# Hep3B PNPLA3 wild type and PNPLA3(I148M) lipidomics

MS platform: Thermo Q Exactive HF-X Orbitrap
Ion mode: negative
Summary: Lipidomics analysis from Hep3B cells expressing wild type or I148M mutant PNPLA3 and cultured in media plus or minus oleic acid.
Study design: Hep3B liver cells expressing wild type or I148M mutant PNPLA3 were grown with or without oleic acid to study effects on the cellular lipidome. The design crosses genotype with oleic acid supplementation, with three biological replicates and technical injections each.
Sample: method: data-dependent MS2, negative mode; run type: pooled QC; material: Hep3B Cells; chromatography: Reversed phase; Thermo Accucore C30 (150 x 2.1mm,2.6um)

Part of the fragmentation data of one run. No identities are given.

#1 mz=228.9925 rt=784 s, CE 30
strong (>30%): 112.985 182.988
medium (5-30%): 61.890 63.912 68.995 89.058 100.093 135.005 194.231

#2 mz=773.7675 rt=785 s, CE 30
strong (>30%): 242.242 271.191 302.839 423.901 532.233 554.972
medium (5-30%): 124.943 148.873 281.715

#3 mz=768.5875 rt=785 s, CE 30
strong (>30%): 283.264 284.268 303.233 304.236 305.239
medium (5-30%): 140.011 196.038 259.242 260.247 285.270

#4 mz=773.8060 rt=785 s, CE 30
strong (>30%): 62.070 195.013 197.126 302.822 302.843
medium (5-30%): 83.104 89.976 168.993

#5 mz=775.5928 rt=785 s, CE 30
strong (>30%): 281.249 283.264 302.837
medium (5-30%): 89.113 161.017 302.816 419.253 643.232 691.972 706.047

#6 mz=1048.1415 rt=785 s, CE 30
strong (>30%): 302.821 302.841 574.494 593.451 702.142 837.427 928.327

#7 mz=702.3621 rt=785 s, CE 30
strong (>30%): 283.264 302.836 664.114
medium (5-30%): 62.068 125.092 171.092 387.904

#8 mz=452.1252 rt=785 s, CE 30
strong (>30%): 122.138 154.086 172.945 214.888 264.758 282.186 302.830

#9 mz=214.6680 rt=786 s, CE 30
strong (>30%): 62.036 101.125 118.975 154.945

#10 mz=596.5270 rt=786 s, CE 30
strong (>30%): 50.999 212.911 212.923 302.838 406.435 517.069
medium (5-30%): 189.997 245.007

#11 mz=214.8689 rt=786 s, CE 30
strong (>30%): 51.051 58.943 62.042 202.191

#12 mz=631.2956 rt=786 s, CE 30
strong (>30%): 302.824 491.190
medium (5-30%): 65.068 114.887 162.976 212.876 214.038 262.927 497.150 575.263

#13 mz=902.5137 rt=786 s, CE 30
strong (>30%): 214.180 214.192 283.263 302.839 364.127 417.929 453.354 564.991 620.215 710.840

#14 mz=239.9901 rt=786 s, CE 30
strong (>30%): 169.986 214.168 214.180
medium (5-30%): 224.028 228.944

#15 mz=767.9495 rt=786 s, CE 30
strong (>30%): 283.264 284.267 303.233 304.236
medium (5-30%): 140.011 196.037 205.196 259.243 260.247 305.239

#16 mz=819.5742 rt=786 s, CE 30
strong (>30%): 62.056 269.249 281.249 302.825 309.280 330.252 370.339 701.569 714.115 746.785

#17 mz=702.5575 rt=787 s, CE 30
strong (>30%): 60.919 283.265 284.268 302.830 325.682 392.456 504.083 585.881 604.237 665.977

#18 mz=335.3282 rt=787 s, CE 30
strong (>30%): 212.426 212.438 302.831
medium (5-30%): 61.255 69.307 73.616 102.821 212.450 226.253 297.374

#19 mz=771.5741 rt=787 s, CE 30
strong (>30%): 281.248 282.252 302.834
medium (5-30%): 261.131 275.146 324.341 347.322 448.947 701.723 726.083

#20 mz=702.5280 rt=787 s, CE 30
strong (>30%): 62.093 281.249 283.265 284.267 302.838 377.333 557.168 623.586 636.129 698.623

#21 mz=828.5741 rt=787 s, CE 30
strong (>30%): 62.071 302.838 365.401 408.940 550.623 702.224 793.956 825.837
medium (5-30%): 79.912 121.163

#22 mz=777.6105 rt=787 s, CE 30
strong (>30%): 62.071 168.042 282.252 284.268 302.821 302.842 423.030 425.863 702.253 717.589

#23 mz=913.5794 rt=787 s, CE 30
strong (>30%): 78.044 140.082 302.838 367.397 411.862 417.887 529.794 643.204 702.575
medium (5-30%): 202.139

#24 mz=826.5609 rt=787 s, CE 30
strong (>30%): 131.131 171.919 181.852 214.889 214.900 702.157 758.371
medium (5-30%): 59.915 396.193 471.916

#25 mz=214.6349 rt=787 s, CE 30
strong (>30%): 56.991 105.863 139.022 151.189

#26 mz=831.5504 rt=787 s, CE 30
strong (>30%): 281.248 282.252
medium (5-30%): 279.233 280.236 302.835
weak (<5%): 168.042 255.232 283.265 307.264 507.329

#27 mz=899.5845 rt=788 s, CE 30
strong (>30%): 302.823
medium (5-30%): 83.940 116.842 127.862 210.758 276.210 579.388 671.611 812.447

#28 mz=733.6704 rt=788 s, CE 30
strong (>30%): 62.089 181.884 245.917 269.247 270.253 302.820 302.841 323.743
medium (5-30%): 154.981

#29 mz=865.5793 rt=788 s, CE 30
strong (>30%): 62.093 302.838 703.511 750.861
medium (5-30%): 61.898 286.740 308.274 347.342 544.960 663.170

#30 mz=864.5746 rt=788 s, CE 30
strong (>30%): 62.062 120.058 262.940 302.820 302.841 350.685 352.418 480.341 520.184

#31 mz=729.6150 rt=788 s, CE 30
strong (>30%): 302.822 397.249
medium (5-30%): 261.962 395.040

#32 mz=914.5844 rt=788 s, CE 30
strong (>30%): 302.825
medium (5-30%): 174.948 189.860 259.294 322.833 343.744 419.393 426.920 486.144 556.555

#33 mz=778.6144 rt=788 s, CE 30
strong (>30%): 255.233
medium (5-30%): 168.042 212.906 212.916 302.838
weak (<5%): 56.003 73.019 123.082 511.607 745.125

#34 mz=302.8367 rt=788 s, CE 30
strong (>30%): 212.907 212.921
medium (5-30%): 65.068 66.970 70.020 81.022 105.888 127.922 130.094 141.043

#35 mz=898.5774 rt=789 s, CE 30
strong (>30%): 112.984 164.794 214.887 214.899 226.821 302.833 539.630 714.289 771.392
medium (5-30%): 97.913

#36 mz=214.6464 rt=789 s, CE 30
strong (>30%): 50.720 53.282 62.083 65.489 92.470 105.647 116.452 152.238 164.649 191.781

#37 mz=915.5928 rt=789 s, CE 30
strong (>30%): 302.832 703.955
medium (5-30%): 133.136 144.821 335.298 506.454

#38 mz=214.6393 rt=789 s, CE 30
strong (>30%): 51.001 62.075 65.076 68.059 176.811 185.136 199.926 205.216

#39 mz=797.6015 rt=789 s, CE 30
strong (>30%): 62.074 92.970 112.984 302.822 302.842 377.081 438.486 625.495 702.473
medium (5-30%): 78.961

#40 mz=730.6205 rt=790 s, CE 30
strong (>30%): 269.248 281.248 302.823 302.842
medium (5-30%): 62.061 67.888 238.107 368.053 372.901 526.733

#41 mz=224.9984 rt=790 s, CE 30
strong (>30%): 111.005 181.008 214.964 224.999
medium (5-30%): 111.001 130.992 132.859 162.148 163.887 217.168

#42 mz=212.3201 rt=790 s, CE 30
strong (>30%): 168.988
medium (5-30%): 70.016
weak (<5%): 113.115 199.990

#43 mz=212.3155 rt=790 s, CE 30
strong (>30%): 168.989
weak (<5%): 51.091 61.855 64.757 83.217 86.822 125.571 166.994 171.350 182.228

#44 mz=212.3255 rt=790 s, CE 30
strong (>30%): 168.988
weak (<5%): 51.055 65.093 92.998 93.934 125.872 149.105

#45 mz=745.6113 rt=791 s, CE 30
strong (>30%): 255.233 256.236 281.248 282.252 302.818 302.839
medium (5-30%): 62.081 172.186 267.048 702.490

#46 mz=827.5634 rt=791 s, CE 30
strong (>30%): 302.838 377.334 391.023 510.473 531.370 686.889 703.026
medium (5-30%): 61.940 62.091 525.727

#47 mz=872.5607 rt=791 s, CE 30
strong (>30%): 112.985 213.055 302.833 864.910
medium (5-30%): 61.973 96.065 262.078 716.028 725.683 805.635

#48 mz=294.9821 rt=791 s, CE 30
strong (>30%): 213.033 213.047 230.985
medium (5-30%): 63.927 89.009 122.993 126.116 131.017 246.108 253.797

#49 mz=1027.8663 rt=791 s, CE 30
strong (>30%): 128.072 188.132 215.155 264.911 327.338 337.685 382.908 579.717 634.545 997.781

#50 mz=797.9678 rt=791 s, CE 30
strong (>30%): 151.930 161.850 302.823 307.265 701.805 734.964
medium (5-30%): 83.865 234.147 295.916 426.760

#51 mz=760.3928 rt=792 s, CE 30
strong (>30%): 212.058
medium (5-30%): 95.032 302.831 362.798 420.980 500.843

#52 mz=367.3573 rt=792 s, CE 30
strong (>30%): 212.038 212.052 367.358
medium (5-30%): 78.009 134.051 152.969 156.974 238.143 253.804 302.823

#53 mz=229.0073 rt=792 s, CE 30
strong (>30%): 112.984 182.988
medium (5-30%): 68.995 214.995

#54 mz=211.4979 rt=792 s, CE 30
strong (>30%): 51.022 52.960 65.897 73.903 162.119 187.863 195.810 197.905

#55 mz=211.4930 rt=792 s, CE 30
strong (>30%): 50.661 54.258 59.345 65.992 102.099 108.763 129.107 133.253 144.198 160.500

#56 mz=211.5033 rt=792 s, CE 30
strong (>30%): 53.733 59.629 67.052 67.190 79.637 89.019 103.434 112.691 160.398 190.399

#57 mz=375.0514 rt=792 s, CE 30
strong (>30%): 211.966
medium (5-30%): 57.935 61.990 70.009 200.219 204.207 211.954 232.814 302.828 329.047

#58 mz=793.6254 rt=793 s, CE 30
strong (>30%): 269.248 270.252 283.264 284.268 302.825 329.248 330.252
medium (5-30%): 255.233 541.935 702.145

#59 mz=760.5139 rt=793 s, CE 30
strong (>30%): 302.831 560.989 702.164
medium (5-30%): 104.127 161.202 255.234 287.818 629.013 683.940

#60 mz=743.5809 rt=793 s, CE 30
strong (>30%): 279.233 280.236 281.248 282.252 283.264
medium (5-30%): 140.011 196.037 284.268 302.837
weak (<5%): 308.268

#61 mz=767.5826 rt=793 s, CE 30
strong (>30%): 283.264 284.268 303.233 304.236
medium (5-30%): 78.958 140.011 196.038 213.084 259.243 260.247

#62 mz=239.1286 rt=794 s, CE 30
strong (>30%): 195.139 214.938 223.028
medium (5-30%): 51.962 79.076 214.949

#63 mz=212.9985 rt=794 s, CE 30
strong (>30%): 168.989
weak (<5%): 60.982 67.050 82.925 119.129 134.821

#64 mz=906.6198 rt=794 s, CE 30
strong (>30%): 214.902 824.867 859.235
medium (5-30%): 97.870 110.965 111.124 186.109 312.145 399.770 433.006

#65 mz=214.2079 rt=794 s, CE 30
strong (>30%): 51.579 61.130 61.759 69.448 72.416 106.867 137.182

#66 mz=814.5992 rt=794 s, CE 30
strong (>30%): 78.958 152.995 281.248 283.265 302.833 309.280 337.311 702.514
medium (5-30%): 62.078 377.038

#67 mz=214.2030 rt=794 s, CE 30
strong (>30%): 62.082 72.276 105.289 192.301 199.185

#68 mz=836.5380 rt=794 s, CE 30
strong (>30%): 93.989 122.092 156.172 183.071 249.226 267.199 302.836 395.340 442.733 573.544

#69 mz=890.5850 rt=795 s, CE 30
strong (>30%): 302.816 302.838 594.670 704.374
medium (5-30%): 103.099 253.953 263.115 394.250 548.778 673.905

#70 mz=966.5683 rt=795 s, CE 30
strong (>30%): 112.985 214.198 214.210 302.827 799.237
medium (5-30%): 90.056 624.742 712.031

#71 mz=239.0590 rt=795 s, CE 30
strong (>30%): 214.191 223.028
medium (5-30%): 58.948 71.031 145.931 175.862 178.806 191.149 195.138 195.982

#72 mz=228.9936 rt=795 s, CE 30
strong (>30%): 112.984 182.988
medium (5-30%): 68.995 77.906
weak (<5%): 63.977

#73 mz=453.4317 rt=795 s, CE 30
strong (>30%): 214.892
medium (5-30%): 64.911 201.005 243.772

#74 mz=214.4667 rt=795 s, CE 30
strong (>30%): 50.003 98.883 125.992

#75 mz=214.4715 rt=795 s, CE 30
strong (>30%): 50.278 54.186 57.655 70.110 108.261 120.349 126.967 145.742 165.359 198.951

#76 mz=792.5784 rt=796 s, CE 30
strong (>30%): 255.233 269.249 283.264 302.825 329.249
medium (5-30%): 91.072 209.861 303.233 309.279 702.941

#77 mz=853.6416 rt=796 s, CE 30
strong (>30%): 62.085 168.043 302.833 702.944
medium (5-30%): 132.842 494.968

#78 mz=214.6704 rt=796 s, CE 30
strong (>30%): 54.975 60.045 62.088 93.008 197.118

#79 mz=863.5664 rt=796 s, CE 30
strong (>30%): 302.827 703.152
medium (5-30%): 62.092 140.186 184.174 343.700 392.146 540.759 555.795 671.101

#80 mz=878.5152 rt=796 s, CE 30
strong (>30%): 279.232 302.822 302.843 713.276
medium (5-30%): 283.265 293.968 325.894 399.020 605.602 656.141

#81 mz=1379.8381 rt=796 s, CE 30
strong (>30%): 302.828 713.397
medium (5-30%): 113.023 360.350 612.921 824.856 934.644 979.160 1214.245 1221.049

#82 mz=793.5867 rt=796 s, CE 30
strong (>30%): 212.912 212.925 255.232 269.249 270.251 302.833 329.248 330.251
medium (5-30%): 81.909 404.456

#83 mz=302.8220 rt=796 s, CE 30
strong (>30%): 212.902 212.916 247.167 302.825
medium (5-30%): 59.016 78.098 140.002 150.854 152.928

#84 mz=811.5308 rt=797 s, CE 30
strong (>30%): 58.933 71.098 132.969 197.820 214.965 283.264 458.027

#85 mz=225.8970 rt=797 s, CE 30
strong (>30%): 95.997 112.984 128.151 152.995 187.773

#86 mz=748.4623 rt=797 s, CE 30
strong (>30%): 60.009 62.063 62.085 97.881 302.824 304.320 372.932 383.105 581.714 701.672

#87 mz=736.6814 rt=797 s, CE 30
strong (>30%): 214.892
medium (5-30%): 81.110 114.035 220.136 246.310 260.234 263.025 302.822 306.705 473.035

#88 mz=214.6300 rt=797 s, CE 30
strong (>30%): 198.966 206.043 212.794

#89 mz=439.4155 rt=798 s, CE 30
strong (>30%): 61.966 77.872 242.982 277.200 302.833 403.376 425.091 439.415

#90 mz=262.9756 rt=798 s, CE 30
strong (>30%): 55.985 57.913 75.002 118.052 143.085 163.804 181.933 202.996 205.204 221.236

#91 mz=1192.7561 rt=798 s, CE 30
strong (>30%): 109.013 163.830 302.820 302.841 415.806 504.143 548.739 642.582 869.179 940.165

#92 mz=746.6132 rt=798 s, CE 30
strong (>30%): 52.019 302.821 302.841 303.824 370.416 438.760 514.082 591.310 701.642

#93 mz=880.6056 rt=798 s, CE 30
strong (>30%): 62.061 93.876 159.183 302.824 303.231 477.311 642.205 701.745 701.807 833.987

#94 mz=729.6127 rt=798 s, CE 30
strong (>30%): 62.065 65.976 302.838 368.319 544.380 548.182 701.651 701.905
medium (5-30%): 457.500 465.053

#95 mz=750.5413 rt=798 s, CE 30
strong (>30%): 156.057 302.829
medium (5-30%): 153.103 198.243 370.942 381.654 408.992 485.810 518.688 701.898

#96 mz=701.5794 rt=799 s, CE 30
strong (>30%): 152.995 196.050 226.217 264.247 283.264 302.818 302.840 351.151 465.447 640.141

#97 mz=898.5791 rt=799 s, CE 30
strong (>30%): 112.985 203.893 214.888 214.898 302.832 418.193 467.694 540.302 707.240 776.379

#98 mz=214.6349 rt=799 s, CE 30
strong (>30%): 62.084 68.046 118.984 197.221

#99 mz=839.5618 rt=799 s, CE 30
strong (>30%): 302.837 596.535
medium (5-30%): 59.922 179.121 230.912 259.956 302.816 405.865 455.727 588.188

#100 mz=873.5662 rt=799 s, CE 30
strong (>30%): 302.825 377.300 434.182
medium (5-30%): 62.080 105.043 151.966 257.138 456.079 458.494 674.036

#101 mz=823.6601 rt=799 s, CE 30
strong (>30%): 302.836 716.103
medium (5-30%): 70.885 263.209 302.815 548.323 691.942 715.694

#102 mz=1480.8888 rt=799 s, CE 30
strong (>30%): 290.088 302.818 302.839
medium (5-30%): 400.107 448.296 494.161 1124.694 1217.367

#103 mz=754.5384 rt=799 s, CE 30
strong (>30%): 52.992 62.072 72.965 145.138 223.925 302.823 302.843 395.957 548.259 702.387

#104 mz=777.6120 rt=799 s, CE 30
strong (>30%): 283.264 302.835
medium (5-30%): 76.963 83.030 211.009 272.203 289.832 511.259 576.829 749.338

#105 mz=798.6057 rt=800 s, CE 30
strong (>30%): 112.985 212.913 212.932 302.829
medium (5-30%): 58.929 104.060 178.886 223.953 363.820 380.446

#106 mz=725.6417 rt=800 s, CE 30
strong (>30%): 62.090 302.831
medium (5-30%): 50.984 247.094 291.278

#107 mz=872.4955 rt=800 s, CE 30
strong (>30%): 112.984 268.262 302.825 619.470
medium (5-30%): 60.995 377.126 490.182 627.121 703.303 820.031

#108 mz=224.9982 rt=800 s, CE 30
strong (>30%): 111.005 181.008 224.999
medium (5-30%): 112.985 114.893 131.012 176.017 183.183 214.908

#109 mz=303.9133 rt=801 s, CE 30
strong (>30%): 202.211 212.886 212.901 221.194 269.329
medium (5-30%): 66.063

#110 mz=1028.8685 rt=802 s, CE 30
strong (>30%): 302.817 302.841 444.723 704.868 713.426
medium (5-30%): 296.010 375.170 546.061 822.179 871.945

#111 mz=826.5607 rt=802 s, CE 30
strong (>30%): 62.079 81.107 224.038 302.819 302.840 308.169 480.320 523.336 609.641

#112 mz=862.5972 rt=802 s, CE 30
strong (>30%): 62.085 302.831 702.638
medium (5-30%): 206.225 312.249 340.710 447.446 616.236 684.400 689.688

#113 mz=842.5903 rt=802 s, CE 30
strong (>30%): 302.833
medium (5-30%): 254.788 401.289 442.673 509.371 697.633 710.510 710.571 822.454 831.694

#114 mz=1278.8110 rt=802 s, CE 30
strong (>30%): 213.049 290.088 302.829
medium (5-30%): 213.059 359.928 407.917 630.532 634.273 746.546 1180.497

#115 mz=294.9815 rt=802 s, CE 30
strong (>30%): 213.035 213.050 230.986
medium (5-30%): 65.889 76.913 221.939

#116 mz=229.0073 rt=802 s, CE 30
strong (>30%): 112.984
medium (5-30%): 62.073 68.995 132.991 182.988
weak (<5%): 79.114 83.047 110.876 126.844

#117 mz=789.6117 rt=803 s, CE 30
strong (>30%): 152.995 211.088 211.101 281.248 283.264 284.268 302.826
medium (5-30%): 62.012 78.958 282.252

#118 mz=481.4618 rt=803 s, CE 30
strong (>30%): 211.084
medium (5-30%): 109.089 211.098 264.054 302.830 366.698 370.977 393.214 398.897 400.150
